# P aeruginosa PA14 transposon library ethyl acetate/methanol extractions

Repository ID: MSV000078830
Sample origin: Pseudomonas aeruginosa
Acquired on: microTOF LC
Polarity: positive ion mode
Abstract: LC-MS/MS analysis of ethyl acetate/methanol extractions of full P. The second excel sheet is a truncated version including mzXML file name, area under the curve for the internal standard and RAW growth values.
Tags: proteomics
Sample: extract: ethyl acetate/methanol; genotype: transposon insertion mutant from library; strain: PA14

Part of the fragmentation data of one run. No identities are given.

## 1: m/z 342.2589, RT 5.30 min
MZ,Relative
159.069,100.0
184.080,43.4
160.070,37.4
230.116,26.9
254.156,26.9
198.087,25.6
324.238,24.7
175.066,24.2
186.100,24.2
174.052,22.8
325.239,21.5
172.078,21.0
153.124,18.3
156.080,16.4

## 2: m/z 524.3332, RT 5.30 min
MZ,Relative
381.261,100.0
357.190,63.3
211.131,45.4
358.186,6.2
169.049,5.6
329.125,5.2
382.264,5.1
153.129,4.8
187.056,4.8
171.135,4.2
253.143,4.2
263.121,3.5
154.135,3.2
409.181,3.2

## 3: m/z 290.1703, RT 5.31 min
MZ,Relative
288.199,100.0
175.064,34.0
186.091,7.6
189.080,7.2
159.070,7.0
172.079,7.0
287.188,6.5
188.073,6.3
245.110,6.2
174.976,5.6
263.086,5.0
93.068,4.7
272.127,4.7
200.102,4.6

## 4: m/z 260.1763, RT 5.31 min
MZ,Relative
175.064,100.0
176.065,39.7
147.068,33.9
200.102,33.1
158.054,28.9
146.056,24.8
119.074,19.8
177.048,19.0
140.122,18.2
188.071,17.4
216.099,16.5
258.178,11.6

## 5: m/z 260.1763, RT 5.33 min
MZ,Relative
175.062,100.0
147.063,24.1
216.099,15.6
176.065,11.7
189.078,11.7
202.082,10.5
258.147,10.5
186.057,9.3
201.059,8.2
172.079,7.8

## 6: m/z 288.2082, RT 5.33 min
MZ,Relative
175.061,100.0
186.056,94.8
286.179,87.2
147.068,37.0
146.060,30.8
188.071,20.1
189.072,14.9
187.064,13.5
183.069,13.1
244.148,11.8
201.086,11.1
179.064,10.7
198.177,10.7
174.042,10.0

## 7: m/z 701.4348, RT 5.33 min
MZ,Relative
409.297,100.0
315.113,78.7
211.134,35.0
410.295,30.3
555.351,30.3
503.240,27.9
531.290,16.9
333.120,14.2
375.264,13.8
334.128,10.6
379.171,10.6
239.170,9.8
408.790,9.8
317.140,9.4

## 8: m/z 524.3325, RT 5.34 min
MZ,Relative
211.133,100.0
381.262,94.4
357.196,66.9
169.049,30.8
501.154,18.0
305.133,17.4
329.165,14.1
433.246,12.1
382.267,11.8
242.150,11.5
137.128,10.5
367.269,10.2
183.104,9.8
341.132,9.8

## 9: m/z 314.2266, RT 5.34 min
MZ,Relative
312.234,100.0
175.066,90.2
172.076,55.3
199.067,45.5
147.065,40.2
246.110,40.2
186.052,39.4
146.063,37.1
183.061,37.1
245.112,35.6
189.078,34.1
159.073,29.6
111.001,28.8
203.095,28.8

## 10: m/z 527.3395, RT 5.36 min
MZ,Relative
357.192,100.0
381.267,74.6
211.133,73.6
358.189,15.9
382.254,13.8
193.122,8.1
211.876,8.1
317.135,7.8
401.171,7.6
169.053,7.4
244.178,7.1
281.064,7.1
285.172,7.1
229.137,6.4

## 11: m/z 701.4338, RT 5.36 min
MZ,Relative
409.293,100.0
315.109,65.5
410.290,44.0
503.233,42.1
555.347,38.5
316.112,33.3
505.258,21.8
531.278,20.2
211.138,17.9
504.256,16.3
239.164,15.1
557.373,13.5
591.809,13.5
85.028,12.3

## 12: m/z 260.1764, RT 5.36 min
MZ,Relative
175.065,100.0
188.071,61.8
176.063,29.7
258.149,27.3
147.063,22.4
131.046,21.2
189.087,18.8
146.067,18.2
159.071,12.7
186.057,12.7

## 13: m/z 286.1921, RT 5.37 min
MZ,Relative
175.065,100.0
186.055,62.9
188.071,51.3
146.062,32.3
284.333,18.1
172.076,16.8
174.052,15.9
202.082,15.9
203.089,15.9
147.060,15.1
158.070,15.1
181.126,14.2
240.131,13.4
201.076,12.5

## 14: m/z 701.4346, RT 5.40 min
MZ,Relative
409.291,100.0
315.107,81.3
410.300,23.4
555.347,21.4
333.116,18.1
211.136,18.0
503.246,17.5
357.193,16.5
316.107,13.8
239.158,12.8
531.281,12.2
556.359,8.9
169.046,7.3
385.220,7.1

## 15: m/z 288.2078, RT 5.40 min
MZ,Relative
286.182,100.0
175.063,51.8
186.058,34.4
202.091,24.3
188.069,23.3
159.063,17.8
189.075,16.6
146.063,14.8
187.060,12.7
104.049,8.1
268.167,7.4
162.054,7.2
174.058,7.2
176.070,7.2

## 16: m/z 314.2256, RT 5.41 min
MZ,Relative
175.064,100.0
186.060,62.2
189.077,51.1
200.075,42.2
72.080,41.1
95.089,41.1
272.201,34.4
312.188,34.4
162.054,32.2
146.062,31.1
133.053,30.0
154.072,30.0
147.069,28.9
202.091,28.9

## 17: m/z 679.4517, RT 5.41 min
MZ,Relative
181.161,100.0
171.139,78.8
199.170,71.9
153.128,56.2
163.150,49.5
153.053,21.1
239.096,17.0
257.107,13.1
293.120,12.5
182.163,11.2
135.116,10.1
171.072,9.0
85.028,8.5
200.178,7.7

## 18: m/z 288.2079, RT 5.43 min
MZ,Relative
286.181,100.0
175.063,82.7
186.053,58.5
146.059,32.5
202.088,27.9
159.070,25.7
188.066,24.9
187.052,20.4
203.089,16.6
133.053,13.2
169.041,12.1
174.058,12.1
177.065,11.3
130.055,10.9

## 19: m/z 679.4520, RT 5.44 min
MZ,Relative
181.160,100.0
153.128,41.2
171.140,41.2
163.148,39.8
199.169,38.4
201.077,17.6
111.115,13.6
171.069,13.1
200.192,10.5
113.093,9.6
157.054,9.6
83.088,9.1
275.100,9.1
239.104,8.7

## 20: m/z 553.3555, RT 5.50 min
MZ,Relative
407.276,100.0
211.131,99.7
357.193,83.2
358.190,34.6
408.279,25.1
409.293,20.1
187.058,16.2
229.147,12.2
239.161,11.5
517.829,10.6
169.044,10.2
550.602,9.9
243.103,9.6
535.323,9.6

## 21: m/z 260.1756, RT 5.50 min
MZ,Relative
175.062,100.0
146.059,54.3
147.065,50.0
159.073,45.7
242.160,38.6
192.069,34.3
186.067,30.0

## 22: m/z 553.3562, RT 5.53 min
MZ,Relative
407.274,100.0
357.186,96.3
211.133,93.5
409.293,61.0
408.285,29.3
385.210,20.5
239.167,15.8
286.162,14.9
187.053,14.4
261.174,14.0
296.202,13.0
483.138,13.0
256.133,12.6
245.045,12.1

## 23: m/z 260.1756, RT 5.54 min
MZ,Relative
175.064,100.0
146.061,23.3
147.068,16.0
188.067,15.0
198.096,13.2
190.113,12.2
159.065,10.5
162.053,8.0
189.077,8.0
257.991,4.5

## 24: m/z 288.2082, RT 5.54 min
MZ,Relative
286.183,100.0
146.061,54.4
175.066,47.7
186.059,32.1
188.065,24.4
159.073,22.8
144.042,22.3
198.096,17.6
172.075,17.1
200.075,16.6
120.050,15.5
162.058,14.0
184.080,14.0
201.068,13.5

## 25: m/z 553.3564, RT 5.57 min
MZ,Relative
357.191,100.0
407.278,99.2
211.133,50.0
169.049,17.8
187.058,15.8
352.827,15.5
409.296,15.5
305.133,12.0
270.185,11.1
290.123,10.2
507.280,10.2
408.279,9.9
539.253,9.4
229.137,9.1

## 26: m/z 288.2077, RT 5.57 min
MZ,Relative
286.181,100.0
186.056,80.0
146.060,64.0
175.060,60.0
188.078,46.0
159.073,17.5
69.071,16.0
162.070,14.5
147.069,13.5
176.057,13.5
200.075,12.0
184.080,11.5
160.036,11.0
171.077,11.0

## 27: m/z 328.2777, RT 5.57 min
MZ,Relative
326.247,100.0
159.068,42.9
185.082,24.6
184.077,21.4
186.096,19.4
174.058,10.4
281.128,9.7
160.068,9.3
115.978,9.0
168.106,8.6
172.046,8.6
173.050,8.6
242.041,8.6
253.113,8.3

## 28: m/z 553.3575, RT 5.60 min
MZ,Relative
407.278,100.0
357.188,79.3
211.132,70.7
408.277,17.7
212.137,13.4
358.192,13.1
187.061,9.6
239.162,6.6
169.047,6.3
409.294,5.8
219.134,5.7
158.993,4.0
229.137,3.9
146.817,3.7

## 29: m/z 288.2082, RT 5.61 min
MZ,Relative
286.181,100.0
175.063,83.6
186.057,51.2
188.072,49.3
146.059,32.1
204.099,25.6
176.071,20.6
187.058,20.6
162.062,17.6
163.061,15.7
184.078,15.7
169.090,14.1
174.058,14.1
160.072,13.0

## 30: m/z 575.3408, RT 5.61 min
MZ,Relative
379.168,100.0
380.185,13.4
233.109,12.0
104.994,10.4
194.160,6.1
240.961,6.1
282.155,6.1
291.112,5.9
388.354,5.7
173.076,5.0
215.093,4.8
234.119,4.8
405.189,4.1
388.718,3.6
